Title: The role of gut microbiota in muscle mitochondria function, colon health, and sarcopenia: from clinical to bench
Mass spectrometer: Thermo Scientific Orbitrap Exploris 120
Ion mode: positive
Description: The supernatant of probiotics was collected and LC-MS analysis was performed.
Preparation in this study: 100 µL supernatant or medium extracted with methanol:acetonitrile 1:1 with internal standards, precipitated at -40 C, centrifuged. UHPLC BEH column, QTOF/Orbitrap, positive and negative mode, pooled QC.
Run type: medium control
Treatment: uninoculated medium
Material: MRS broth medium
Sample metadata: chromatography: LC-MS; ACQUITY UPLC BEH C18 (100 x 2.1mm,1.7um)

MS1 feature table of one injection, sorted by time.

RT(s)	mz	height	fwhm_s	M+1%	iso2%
268	646.8	1.5e6	3	20	-
268	377.1	1.2e6	3	-	-
268	471.7	1.2e6	5	-	-
268	439.2	7.4e5	4	-	-
268	634.8	6.7e5	3	-	-
268	795.9	6.6e5	4	-	-
269	277.7	5.0e6	5	-	-
269	277.1	2.5e6	3	-	-
269	293.6	1.8e6	3	-	-
269	706.3	1.4e6	3	30	-
269	610.8	1.3e6	3	15	-
269	735.4	1.1e6	4	35	-
269	265.1	8.8e5	5	-	-
269	483.2	7.8e5	3	47	-
269	394.7	7.8e5	4	-	-
269	710.3	7.6e5	5	-	-
269	515.2	7.5e5	3	-	-
269	735.9	7.2e5	5	-	-
269	705.8	6.8e5	5	-	-
269	883.4	6.3e5	4	-	-
269	591.3	6.0e5	5	-	-
269	576.3	5.3e5	4	-	-
269	602.3	3.3e6	3	23	8
269	586.3	2.8e6	3	25	-
269	619.8	1.5e6	3	23	-
269	278.2	1.4e6	5	-	-
269	759.4	1.4e6	3	-	-
269	495.2	1.3e6	3	-	-
269	585.8	1.1e6	3	-	-
269	537.3	1.0e6	3	-	-
269	880.4	9.1e5	3	37	-
269	528.3	9.1e5	5	-	-
269	205.1	8.5e5	3	-	-
269	620.3	7.8e5	5	-	-
269	879.9	7.5e5	4	-	-
269	537.8	6.0e5	4	-	-
269	291.2	5.8e5	4	-	-
270	628.3	4.7e6	3	-	-
270	638.3	2.6e6	4	-	-
270	402.2	2.0e6	5	18	-
